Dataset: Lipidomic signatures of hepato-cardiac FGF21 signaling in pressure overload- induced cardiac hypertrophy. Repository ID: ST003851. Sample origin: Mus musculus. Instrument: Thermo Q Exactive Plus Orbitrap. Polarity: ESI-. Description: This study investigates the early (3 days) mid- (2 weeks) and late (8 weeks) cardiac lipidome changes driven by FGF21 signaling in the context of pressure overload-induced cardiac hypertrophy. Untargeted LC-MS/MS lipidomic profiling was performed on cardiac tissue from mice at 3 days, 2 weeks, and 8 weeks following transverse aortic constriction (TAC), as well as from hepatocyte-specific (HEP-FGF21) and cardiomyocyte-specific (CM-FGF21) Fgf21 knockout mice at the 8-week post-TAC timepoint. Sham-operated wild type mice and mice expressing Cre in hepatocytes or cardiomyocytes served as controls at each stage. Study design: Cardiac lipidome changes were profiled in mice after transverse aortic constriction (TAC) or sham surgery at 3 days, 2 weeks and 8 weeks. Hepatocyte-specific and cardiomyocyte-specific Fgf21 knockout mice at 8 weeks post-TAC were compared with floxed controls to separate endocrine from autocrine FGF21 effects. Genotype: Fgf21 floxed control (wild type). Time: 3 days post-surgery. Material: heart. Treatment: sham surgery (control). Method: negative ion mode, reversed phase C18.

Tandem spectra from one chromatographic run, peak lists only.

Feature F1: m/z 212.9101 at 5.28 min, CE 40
<mzs>68.994 112.984 118.923 164.996 192.990 212.910</mzs>
<intensities>5 5 100 5 10 23</intensities>

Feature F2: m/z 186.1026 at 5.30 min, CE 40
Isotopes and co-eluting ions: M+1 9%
<mzs>68.949 97.930 99.924 113.925 115.919 116.994 124.914 127.889 145.076 158.891 166.992 170.071 186.103</mzs>
<intensities>5 3 5 2 4 4 2 2 5 4 3 19 100</intensities>

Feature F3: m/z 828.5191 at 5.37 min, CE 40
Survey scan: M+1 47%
<mzs>78.958 265.853 283.245 285.140 327.233 518.291 522.288 526.271 828.525</mzs>
<intensities>20 16 27 13 100 21 14 17 76</intensities>

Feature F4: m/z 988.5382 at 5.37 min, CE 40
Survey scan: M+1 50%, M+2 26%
<mzs>115.919 158.974</mzs>
<intensities>100 21</intensities>

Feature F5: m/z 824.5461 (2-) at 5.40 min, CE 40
<mzs>227.202 253.217 277.217 279.233 303.232 329.252 764.525</mzs>
<intensities>5 27 4 14 37 4 100</intensities>

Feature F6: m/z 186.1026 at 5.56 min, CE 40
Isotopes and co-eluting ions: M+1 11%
<mzs>68.947 99.924 115.919 116.994 125.096 127.888 145.076 158.892 166.992 170.071 186.103</mzs>
<intensities>5 4 6 4 2 3 5 2 4 17 100</intensities>

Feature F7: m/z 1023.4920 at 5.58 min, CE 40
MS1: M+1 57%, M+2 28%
<mzs>89.924 90.922 90.932 91.930 93.946 107.925 109.940 128.093 146.921 149.936 192.928 193.926 321.365 418.287 639.157 753.288 813.983</mzs>
<intensities>12 60 77 100 18 33 27 8 13 94 18 53 9 9 11 10 11</intensities>

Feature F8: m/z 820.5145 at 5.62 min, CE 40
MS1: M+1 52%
<mzs>59.012 78.958 122.984 152.994 170.112 216.190 255.233 283.244 327.234 510.285 692.979 820.518</mzs>
<intensities>9 31 8 7 7 8 82 26 100 12 9 85</intensities>

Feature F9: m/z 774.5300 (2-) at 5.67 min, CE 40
<mzs>168.042 227.201 251.202 253.217 255.233 279.233 714.510</mzs>
<intensities>5 20 29 5 47 42 100</intensities>

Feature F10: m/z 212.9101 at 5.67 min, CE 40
<mzs>68.994 116.994 118.923 144.990 164.996 173.002 192.991 212.910</mzs>
<intensities>4 5 100 5 5 5 13 23</intensities>

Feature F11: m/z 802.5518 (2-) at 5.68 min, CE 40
<mzs>253.218 254.221 255.225 279.232 280.236 281.239 740.532 741.534 742.533</mzs>
<intensities>23 17 7 39 36 16 4 6 100</intensities>

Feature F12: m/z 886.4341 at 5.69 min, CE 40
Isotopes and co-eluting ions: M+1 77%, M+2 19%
<mzs>78.957 98.947 99.924 114.948 115.920 141.959 152.994 179.891 180.899 196.038 196.894 247.946 279.233 542.198 648.785 826.393 868.433 886.428</mzs>
<intensities>100 8 24 6 16 13 13 32 8 9 53 8 25 15 7 13 17 44</intensities>

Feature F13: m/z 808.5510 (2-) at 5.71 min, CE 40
<mzs>124.109 152.994 281.248 283.243 327.233 417.242 438.298 492.193 500.861 557.855 617.710 692.010 721.484 748.530 850.329</mzs>
<intensities>5 14 18 9 32 6 8 4 4 5 4 5 19 100 6</intensities>

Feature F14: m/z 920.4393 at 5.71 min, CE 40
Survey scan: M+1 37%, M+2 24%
<mzs>78.958 99.924 100.893 115.919 179.891 180.899 196.895 842.585 920.449</mzs>
<intensities>100 36 18 23 34 27 59 22 69</intensities>

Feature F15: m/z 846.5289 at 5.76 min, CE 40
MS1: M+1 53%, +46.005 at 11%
<mzs>78.957 122.984 133.916 185.033 246.823 281.248 283.243 327.233 455.827 540.070 654.053 813.780 846.539</mzs>
<intensities>30 19 14 15 17 91 23 100 17 20 17 20 96</intensities>

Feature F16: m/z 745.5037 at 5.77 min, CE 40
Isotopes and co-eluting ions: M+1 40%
<mzs>52.009 60.991 69.102 78.957 144.946 152.994 231.139 253.219 262.807 281.248 390.144 745.507</mzs>
<intensities>11 9 10 26 13 17 12 37 10 90 13 100</intensities>

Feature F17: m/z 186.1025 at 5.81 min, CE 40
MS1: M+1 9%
<mzs>70.067 81.051 100.008 116.995 132.043 142.896 145.076 158.892 170.071 178.974 186.103</mzs>
<intensities>3 3 2 4 3 2 9 4 18 3 100</intensities>

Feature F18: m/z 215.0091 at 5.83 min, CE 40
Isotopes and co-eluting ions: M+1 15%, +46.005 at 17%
<mzs>82.934 92.994 108.126 116.994 120.921 128.994 144.008 147.006 156.857 160.832 166.992 171.019 171.101 175.000 194.987 195.007 215.010</mzs>
<intensities>2 2 2 7 2 4 13 2 2 2 8 3 2 3 9 5 100</intensities>

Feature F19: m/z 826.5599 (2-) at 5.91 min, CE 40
<mzs>255.233 279.233 766.539</mzs>
<intensities>5 100 93</intensities>

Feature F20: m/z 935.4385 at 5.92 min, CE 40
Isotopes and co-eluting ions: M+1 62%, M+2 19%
<mzs>78.957 79.972 196.038 205.913 252.955 279.233 579.205 593.463 627.209 843.428</mzs>
<intensities>100 7 16 8 10 14 39 9 17 14</intensities>

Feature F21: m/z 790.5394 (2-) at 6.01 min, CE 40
<mzs>140.010 216.009 239.238 255.235 279.232 281.247 283.243 287.706 301.217 303.233 327.234 375.230 480.311 504.313 703.474 773.920 790.539 1534.781</mzs>
<intensities>5 4 21 4 17 7 10 4 7 19 51 19 11 6 16 4 100 5</intensities>

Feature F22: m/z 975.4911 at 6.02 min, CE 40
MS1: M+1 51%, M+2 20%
<mzs>89.924 90.922 90.932 91.930 93.946 107.925 109.941 147.920 149.936 192.928 193.926 224.854 324.776 355.274 468.395 532.999 603.704 918.043</mzs>
<intensities>12 46 76 100 14 22 22 9 93 22 52 7 7 7 9 7 7 8</intensities>

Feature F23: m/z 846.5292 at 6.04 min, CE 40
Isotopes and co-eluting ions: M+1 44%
<mzs>72.022 78.957 106.106 116.926 152.994 281.249 283.243 327.233 621.481</mzs>
<intensities>12 48 9 12 11 77 28 100 11</intensities>

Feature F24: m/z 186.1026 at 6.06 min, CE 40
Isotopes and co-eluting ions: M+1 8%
<mzs>51.910 92.994 97.929 99.924 116.995 142.897 145.076 170.071 186.103</mzs>
<intensities>2 2 2 2 3 3 5 22 100</intensities>

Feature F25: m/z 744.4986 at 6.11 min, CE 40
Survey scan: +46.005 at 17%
<mzs>52.064 69.890 69.893 78.958 81.003 100.064 140.011 140.156 196.038 261.274 283.243 304.943 327.233 328.199 331.334 401.142 434.268 744.503</mzs>
<intensities>6 7 6 37 6 6 9 6 10 7 37 7 100 7 6 6 24 34</intensities>

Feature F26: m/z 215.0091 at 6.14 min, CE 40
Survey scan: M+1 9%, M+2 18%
<mzs>61.917 116.994 126.999 128.994 144.008 147.005 166.992 171.019 194.987 195.007 215.010</mzs>
<intensities>2 5 2 5 14 3 12 2 9 6 100</intensities>

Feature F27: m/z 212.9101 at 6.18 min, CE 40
<mzs>68.994 118.923 144.990 164.996 192.990 212.911</mzs>
<intensities>6 100 5 4 12 26</intensities>

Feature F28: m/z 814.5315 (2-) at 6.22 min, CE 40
<mzs>140.010 279.233 283.244 284.245 285.249 286.742 305.248 306.252 307.254 327.233 328.237 329.240 468.912 503.297 504.302 754.533 814.531 1548.371</mzs>
<intensities>7 6 12 9 4 4 20 27 11 31 37 13 4 8 7 7 100 4</intensities>

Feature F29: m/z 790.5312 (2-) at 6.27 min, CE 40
<mzs>140.010 241.216 242.221 255.234 279.233 280.236 281.239 283.242 303.233 327.234 329.249 330.253 331.256 477.282 478.284 480.309 730.534 790.534</mzs>
<intensities>6 4 3 21 25 25 9 5 3 18 20 33 15 3 3 5 15 100</intensities>

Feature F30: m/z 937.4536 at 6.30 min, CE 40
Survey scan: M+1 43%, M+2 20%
<mzs>78.957 140.011 155.876 155.901 187.892 196.038 252.955 270.966 279.233 393.437 397.339 535.212 579.201 612.429 629.216 716.827 845.444</mzs>
<intensities>100 6 5 7 6 14 6 10 6 4 4 11 34 4 9 5 21</intensities>

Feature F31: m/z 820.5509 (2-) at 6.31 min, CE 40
<mzs>255.234 283.243 327.233 450.299 760.531</mzs>
<intensities>8 10 46 9 100</intensities>

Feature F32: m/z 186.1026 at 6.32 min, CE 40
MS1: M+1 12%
<mzs>97.884 97.930 99.924 101.922 111.893 113.925 115.919 116.995 127.888 142.897 145.076 158.892 166.992 170.071 186.103</mzs>
<intensities>3 7 12 3 5 4 14 5 8 5 5 4 4 25 100</intensities>

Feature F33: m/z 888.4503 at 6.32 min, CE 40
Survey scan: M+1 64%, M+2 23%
<mzs>78.957 99.924 114.948 115.919 141.959 152.995 179.891 180.899 196.894 279.232 329.249 415.226 542.197 568.864 786.516 828.404 870.434 888.449</mzs>
<intensities>100 28 11 12 11 16 24 8 46 26 5 4 10 4 5 18 21 58</intensities>

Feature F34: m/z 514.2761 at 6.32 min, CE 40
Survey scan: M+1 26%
<mzs>99.924 115.919 116.927 145.930 485.273 514.276</mzs>
<intensities>100 41 70 8 11 30</intensities>

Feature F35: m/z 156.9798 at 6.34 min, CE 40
<mzs>113.925</mzs>
<intensities>100</intensities>

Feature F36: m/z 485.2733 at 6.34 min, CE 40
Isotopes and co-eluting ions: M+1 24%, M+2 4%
<mzs>99.924 115.919 116.927 485.273</mzs>
<intensities>8 98 100 18</intensities>

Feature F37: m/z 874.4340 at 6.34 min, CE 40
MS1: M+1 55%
<mzs>78.958 99.924 115.919 141.959 152.995 179.891 180.899 196.894 267.233 279.232 327.233 530.200 772.487 787.042 814.393 814.543 856.427 874.434</mzs>
<intensities>100 27 15 7 13 27 7 38 26 11 17 12 5 5 10 18 14 34</intensities>

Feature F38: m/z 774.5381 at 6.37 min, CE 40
<mzs>59.012 78.957 140.011 196.039 229.197 267.233 281.248 282.252 283.243 327.233 464.278</mzs>
<intensities>6 29 10 5 4 74 15 12 31 100 16</intensities>

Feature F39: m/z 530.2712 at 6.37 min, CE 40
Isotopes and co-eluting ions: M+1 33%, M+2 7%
<mzs>62.963 98.057 99.924 115.919 116.927 117.935 144.922 160.892 161.893 485.272</mzs>
<intensities>6 6 64 100 43 12 9 28 56 14</intensities>

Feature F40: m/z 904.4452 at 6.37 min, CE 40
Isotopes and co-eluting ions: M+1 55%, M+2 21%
<mzs>78.957 98.948 164.874 179.891 185.929 872.630 904.448</mzs>
<intensities>16 100 4 6 4 6 10</intensities>

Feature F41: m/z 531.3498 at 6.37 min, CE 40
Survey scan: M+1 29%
<mzs>61.009 99.924 115.919 116.927 161.893 162.892 531.352</mzs>
<intensities>7 11 15 5 7 100 18</intensities>

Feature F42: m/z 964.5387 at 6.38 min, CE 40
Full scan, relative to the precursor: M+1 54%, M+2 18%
<mzs>115.919 158.974</mzs>
<intensities>100 26</intensities>

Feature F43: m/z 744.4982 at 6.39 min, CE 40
<mzs>59.012 78.957 140.011 196.038 229.197 237.222 283.242 327.233 416.261 434.268 744.499</mzs>
<intensities>5 35 9 6 5 4 34 100 9 27 30</intensities>

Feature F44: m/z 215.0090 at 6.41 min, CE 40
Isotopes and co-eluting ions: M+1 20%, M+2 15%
<mzs>57.033 59.012 104.994 116.994 118.063 126.999 128.995 131.161 144.008 147.120 154.994 166.992 171.101 175.001 185.150 194.987 195.007 215.010</mzs>
<intensities>2 2 2 6 2 4 4 2 14 2 2 10 3 3 2 9 5 100</intensities>

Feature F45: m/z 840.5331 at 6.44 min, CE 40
<mzs>73.052 78.957 255.233 262.317 283.243 327.234 398.885 447.478 448.226 790.545</mzs>
<intensities>9 32 79 12 27 100 11 11 12 92</intensities>

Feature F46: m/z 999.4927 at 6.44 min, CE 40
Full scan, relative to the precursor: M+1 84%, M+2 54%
<mzs>89.924 90.922 90.932 91.930 93.946 107.925 108.933 109.941 147.919 149.936 192.928 193.926 373.252 406.159 464.381 470.905 487.841 645.434</mzs>
<intensities>21 46 100 74 19 24 13 29 12 93 25 62 12 13 13 12 12 13</intensities>

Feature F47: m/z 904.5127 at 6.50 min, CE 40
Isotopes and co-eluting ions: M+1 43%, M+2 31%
<mzs>98.948</mzs>
<intensities>100</intensities>

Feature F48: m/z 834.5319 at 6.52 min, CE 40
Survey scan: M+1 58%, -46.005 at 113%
<mzs>78.957 269.249 283.244 303.232 327.232 469.037 473.816 774.547 834.535</mzs>
<intensities>42 33 23 27 100 17 19 47 75</intensities>

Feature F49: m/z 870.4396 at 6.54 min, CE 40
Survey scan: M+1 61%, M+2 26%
<mzs>65.988 78.957 99.924 115.919 141.959 179.891 196.894 283.124 389.119 399.232 525.218 526.203 810.395 852.435 870.440</mzs>
<intensities>8 100 19 16 7 27 47 8 9 13 9 27 16 13 39</intensities>

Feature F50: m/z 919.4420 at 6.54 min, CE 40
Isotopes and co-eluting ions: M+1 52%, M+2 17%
<mzs>68.994 71.014 78.958 112.984 134.013 214.940 252.085 458.671 460.284 461.289 522.014 563.208 827.438 871.557</mzs>
<intensities>13 7 100 32 7 9 7 8 18 15 7 46 17 9</intensities>

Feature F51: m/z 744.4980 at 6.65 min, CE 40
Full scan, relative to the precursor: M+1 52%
<mzs>78.957 110.893 118.889 140.011 196.039 209.776 281.227 325.218 327.233 349.956 436.285 459.437 734.282 744.503</mzs>
<intensities>100 14 14 25 19 17 77 76 64 18 38 18 21 81</intensities>

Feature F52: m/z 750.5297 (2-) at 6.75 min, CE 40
<mzs>227.201 255.233 267.233 270.122 303.232 690.510 1061.918</mzs>
<intensities>75 60 7 4 22 100 4</intensities>

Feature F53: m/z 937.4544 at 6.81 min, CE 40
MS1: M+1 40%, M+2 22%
<mzs>78.957 139.907 152.995 155.902 170.890 215.924 283.264 314.365 438.276 581.218 616.288 937.453</mzs>
<intensities>100 4 15 5 6 6 5 4 6 53 5 9</intensities>

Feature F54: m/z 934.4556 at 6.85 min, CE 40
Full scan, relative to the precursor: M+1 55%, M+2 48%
<mzs>78.957 98.948 99.924 114.948 115.919 116.927 141.959 152.994 178.883 179.891 180.900 196.894 283.265 419.260 743.589 830.424 847.437 884.418</mzs>
<intensities>85 20 11 6 14 5 9 10 5 30 7 100 20 7 7 33 7 7</intensities>

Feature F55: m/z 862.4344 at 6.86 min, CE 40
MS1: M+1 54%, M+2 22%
<mzs>78.957 99.924 114.948 115.919 141.959 152.994 179.891 180.899 196.038 196.895 204.923 255.233 391.228 518.195 647.798 802.394 844.419 862.431</mzs>
<intensities>100 23 9 17 12 16 33 8 8 43 6 37 5 24 4 20 17 50</intensities>

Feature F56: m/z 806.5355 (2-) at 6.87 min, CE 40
<mzs>118.671 121.868 135.877 253.255 255.233 283.245 299.259 307.782 327.233 678.226 806.534 1099.211 1160.070 1518.879</mzs>
<intensities>4 4 5 9 29 10 17 5 37 6 100 7 7 6</intensities>

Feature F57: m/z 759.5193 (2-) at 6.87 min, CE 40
<mzs>115.673 152.995 171.005 255.232 269.249 279.233 293.247 759.521 1171.178</mzs>
<intensities>3 11 4 3 28 63 6 100 3</intensities>

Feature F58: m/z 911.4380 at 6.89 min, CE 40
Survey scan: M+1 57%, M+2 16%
<mzs>78.957 128.988 139.906 140.010 196.037 252.958 255.234 256.236 270.967 380.671 452.287 467.929 509.203 511.214 527.209 555.202 627.206 819.430</mzs>
<intensities>100 6 9 6 15 6 18 6 7 5 8 6 7 15 12 44 12 18</intensities>

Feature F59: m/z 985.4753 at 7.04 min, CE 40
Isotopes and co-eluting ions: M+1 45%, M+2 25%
<mzs>78.957 98.948 99.924 115.919 116.927 152.840 152.995 179.892 180.899 194.879 196.894 236.926 283.263 327.811 665.239 806.433 967.465 985.478</mzs>
<intensities>100 69 35 30 36 5 8 33 20 8 43 7 12 6 7 8 36 84</intensities>

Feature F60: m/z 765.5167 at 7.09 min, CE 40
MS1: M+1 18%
<mzs>59.012 78.957 140.010 255.234 256.237 257.239 258.243 283.243 284.246 285.250 305.249 327.233 328.237 329.240 330.245 453.283 454.284 765.520</mzs>
<intensities>16 67 21 71 94 51 9 21 33 21 8 49 100 77 32 12 22 78</intensities>

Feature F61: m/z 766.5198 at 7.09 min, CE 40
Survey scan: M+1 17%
<mzs>78.957 255.233 256.237 257.239 259.244 303.233 328.237 329.241 480.310</mzs>
<intensities>22 61 8 6 5 100 6 7 9</intensities>

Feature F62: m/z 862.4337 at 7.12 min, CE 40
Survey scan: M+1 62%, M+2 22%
<mzs>78.957 98.948 99.924 114.948 115.919 141.959 152.995 179.891 180.899 196.037 196.894 255.233 391.226 518.199 536.209 802.388 844.424 862.431</mzs>
<intensities>100 7 30 9 19 12 17 26 10 5 46 31 5 29 6 19 14 42</intensities>

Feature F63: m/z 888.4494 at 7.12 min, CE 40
<mzs>78.957 96.968 99.924 114.948 115.919 141.959 152.995 179.891 196.894 241.012 243.019 281.248 283.264 284.267 285.273 544.216 828.412 870.443</mzs>
<intensities>100 12 19 6 11 9 15 17 30 14 7 21 10 14 7 12 9 11</intensities>

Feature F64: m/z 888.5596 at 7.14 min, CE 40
<mzs>78.957 96.968 99.924 114.948 115.919 116.927 141.959 152.995 179.891 180.899 196.894 241.012 281.249 283.263 284.268 544.214 828.408 870.437</mzs>
<intensities>100 9 26 5 15 6 8 16 27 7 36 6 24 5 7 15 14 12</intensities>

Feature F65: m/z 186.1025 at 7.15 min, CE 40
<mzs>58.946 76.050 87.016 116.994 158.892 170.072 186.103</mzs>
<intensities>3 3 4 7 4 21 100</intensities>

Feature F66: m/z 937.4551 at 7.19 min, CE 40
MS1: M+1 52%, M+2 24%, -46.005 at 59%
<mzs>78.957 196.037 214.940 223.229 281.249 316.975 355.954 373.019 430.813 478.294 479.299 537.226 553.219 561.893 581.217 627.212 845.445</mzs>
<intensities>100 21 7 7 21 7 7 7 8 10 11 9 13 8 48 11 21</intensities>

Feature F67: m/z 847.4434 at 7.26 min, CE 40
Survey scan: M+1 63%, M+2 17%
<mzs>78.957 85.953 98.948 99.924 115.919 116.927 152.995 172.956 179.891 180.899 196.894 236.926 252.841 255.232 281.248 760.183 847.444</mzs>
<intensities>63 5 5 16 21 15 8 5 22 5 22 5 4 20 12 5 100</intensities>

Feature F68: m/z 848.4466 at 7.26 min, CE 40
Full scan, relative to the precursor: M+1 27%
<mzs>78.957 99.924 115.919 116.927 152.995 179.891 196.894 255.234 258.320 281.249 283.266 327.235 419.260 437.272 560.805 733.115 747.498 848.442</mzs>
<intensities>100 16 23 16 35 17 19 9 8 11 36 12 13 8 7 8 15 92</intensities>

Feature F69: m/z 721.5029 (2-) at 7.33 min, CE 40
<mzs>152.994 170.912 205.474 255.233 262.032 301.218 302.223 359.638 721.504 798.094</mzs>
<intensities>7 6 7 100 6 13 9 6 88 7</intensities>

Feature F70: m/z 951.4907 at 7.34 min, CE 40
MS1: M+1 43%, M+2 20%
<mzs>89.924 90.923 90.932 91.930 93.946 107.925 109.940 121.898 146.922 149.936 193.926 296.855 335.912 365.824 675.644</mzs>
<intensities>16 67 64 87 24 37 30 14 14 100 100 14 16 15 16</intensities>

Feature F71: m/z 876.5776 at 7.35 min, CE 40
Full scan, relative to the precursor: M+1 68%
<mzs>78.957 122.126 145.982 232.999 281.225 283.266 325.218 327.236 496.654 659.983 670.146 791.939 816.560</mzs>
<intensities>32 14 15 15 24 72 38 33 16 17 16 17 100</intensities>

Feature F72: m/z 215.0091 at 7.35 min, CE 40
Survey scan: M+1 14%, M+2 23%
<mzs>99.134 102.999 116.994 128.994 144.008 147.004 166.992 171.103 175.000 194.987 195.007 215.010</mzs>
<intensities>2 2 7 6 14 3 8 2 2 11 7 100</intensities>

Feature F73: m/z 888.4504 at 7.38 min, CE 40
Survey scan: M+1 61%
<mzs>78.957 91.104 98.948 99.924 152.995 179.891 196.894 224.792 227.065 281.249 363.840 394.717 724.475 785.947 813.257 888.439</mzs>
<intensities>100 12 60 34 14 30 41 16 12 18 12 13 15 14 14 33</intensities>

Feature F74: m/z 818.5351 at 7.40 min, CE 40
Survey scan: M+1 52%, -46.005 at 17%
<mzs>78.957 152.995 283.265 327.233 329.246 508.308 540.607 818.527</mzs>
<intensities>72 24 57 100 27 22 20 90</intensities>
